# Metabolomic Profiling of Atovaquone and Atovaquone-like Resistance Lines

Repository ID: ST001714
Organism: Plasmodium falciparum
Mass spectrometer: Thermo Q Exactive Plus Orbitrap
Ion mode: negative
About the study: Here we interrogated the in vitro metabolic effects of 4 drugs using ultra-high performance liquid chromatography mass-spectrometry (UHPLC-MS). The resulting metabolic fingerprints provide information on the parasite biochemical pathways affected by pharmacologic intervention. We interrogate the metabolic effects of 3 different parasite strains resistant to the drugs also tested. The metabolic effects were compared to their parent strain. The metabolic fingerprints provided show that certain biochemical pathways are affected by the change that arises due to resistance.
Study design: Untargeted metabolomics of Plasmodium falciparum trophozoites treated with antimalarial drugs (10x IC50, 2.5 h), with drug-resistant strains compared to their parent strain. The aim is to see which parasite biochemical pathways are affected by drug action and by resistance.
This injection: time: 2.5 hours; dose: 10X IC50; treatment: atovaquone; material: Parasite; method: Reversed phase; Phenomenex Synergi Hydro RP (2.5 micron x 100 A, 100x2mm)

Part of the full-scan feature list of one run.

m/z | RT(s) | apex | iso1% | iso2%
818.853 | 901 | 2.5e5 | - | -
982.085 | 901 | 2.0e5 | 24 | -
716.126 | 901 | 1.8e5 | - | -
202.072 | 901 | 1.6e5 | - | -
732.121 | 901 | 1.5e5 | - | -
688.331 | 901 | 1.1e5 | 37 | -
926.023 | 901 | 1.0e5 | - | -
284.223 | 901 | 8.9e4 | - | -
547.733 | 902 | 3.3e5 | 45 | -
163.061 | 902 | 3.3e5 | - | -
563.094 | 902 | 3.0e5 | 24 | -
603.261 | 902 | 2.9e5 | 44 | 11
483.223 | 902 | 1.5e5 | - | -
148.964 | 902 | 1.1e5 | - | -
175.061 | 902 | 5.8e5 | 8 | 7
363.143 | 902 | 2.4e5 | 16 | -
213.964 | 902 | 2.3e5 | - | -
181.014 | 902 | 2.0e5 | - | -
264.990 | 902 | 1.9e5 | - | -
471.223 | 902 | 1.2e5 | - | -
179.472 | 902 | 1.1e5 | - | -
596.279 | 902 | 9.2e4 | - | -
616.005 | 902 | 9.1e4 | - | -
169.087 | 903 | 2.2e5 | - | -
346.136 | 903 | 1.8e5 | - | -
602.266 | 903 | 1.0e5 | - | -
377.885 | 903 | 1.0e5 | - | -
344.136 | 904 | 2.3e5 | - | -
638.031 | 904 | 1.5e5 | - | -
213.077 | 904 | 1.3e5 | - | -
250.121 | 904 | 1.2e5 | - | -
265.009 | 904 | 1.0e5 | - | -
542.297 | 904 | 4.7e5 | 33 | -
364.877 | 904 | 1.6e5 | - | -
325.126 | 904 | 1.0e5 | - | -
288.975 | 905 | 1.5e5 | - | -
654.904 | 905 | 1.4e5 | - | -
153.103 | 905 | 2.5e5 | - | -
157.051 | 906 | 2.9e5 | - | -
787.943 | 906 | 2.9e5 | - | -
504.944 | 906 | 2.2e5 | - | -
286.166 | 906 | 2.0e5 | 17 | -
305.160 | 906 | 1.6e5 | 27 | -
264.998 | 906 | 1.5e5 | - | -
409.559 | 906 | 1.2e5 | - | -
934.135 | 906 | 1.1e5 | - | -
191.092 | 906 | 1.1e5 | - | -
402.995 | 906 | 6.6e5 | - | -
155.071 | 906 | 6.0e5 | - | -
303.192 | 906 | 4.1e5 | 18 | -
129.092 | 906 | 3.8e5 | 8 | -
371.538 | 906 | 3.0e5 | 28 | -
164.035 | 906 | 2.0e5 | - | -
469.208 | 906 | 1.8e5 | 26 | -
199.061 | 906 | 1.6e5 | - | -
543.965 | 906 | 1.4e5 | - | -
279.148 | 906 | 1.4e5 | - | -
421.681 | 906 | 9.4e4 | - | -
313.142 | 907 | 1.4e5 | - | -
793.930 | 907 | 1.0e5 | - | -
165.041 | 907 | 9.4e4 | - | -
400.945 | 908 | 7.0e5 | 6 | -
240.977 | 908 | 1.7e5 | - | -
957.163 | 908 | 9.2e4 | 42 | -
442.017 | 908 | 4.4e5 | 13 | -
989.957 | 908 | 2.9e5 | 27 | -
784.150 | 908 | 2.1e5 | - | -
508.976 | 908 | 1.9e5 | - | -
401.562 | 908 | 1.7e5 | - | -
324.919 | 908 | 1.4e5 | - | -
418.955 | 908 | 1.3e5 | - | -
404.444 | 908 | 9.0e4 | - | -
158.922 | 909 | 2.8e5 | - | -
523.987 | 909 | 1.6e5 | - | -
264.911 | 909 | 1.5e5 | - | -
892.467 | 909 | 1.3e5 | - | -
252.992 | 909 | 1.5e5 | - | -
199.969 | 909 | 1.4e5 | - | -
158.923 | 910 | 3.7e5 | - | -
238.892 | 910 | 3.5e5 | - | -
238.072 | 910 | 2.0e5 | - | -
505.871 | 910 | 1.7e5 | - | -
272.161 | 910 | 1.6e5 | 14 | -
336.102 | 910 | 1.2e5 | - | -
239.059 | 910 | 9.1e4 | - | -
506.102 | 911 | 1.7e5 | - | -
308.138 | 911 | 9.6e4 | - | -
603.956 | 911 | 4.3e5 | 17 | -
508.996 | 911 | 3.0e5 | 19 | -
525.462 | 911 | 1.3e5 | - | -
778.460 | 912 | 1.3e5 | - | -
200.093 | 913 | 1.8e5 | - | -
287.198 | 913 | 1.5e5 | 24 | -
357.276 | 913 | 1.2e5 | - | -
184.098 | 913 | 5.0e5 | 9 | -
282.148 | 913 | 2.7e5 | - | -
195.150 | 913 | 2.5e5 | - | -
138.092 | 913 | 1.1e5 | - | -
450.152 | 913 | 9.8e4 | - | -
401.016 | 913 | 9.0e4 | - | -
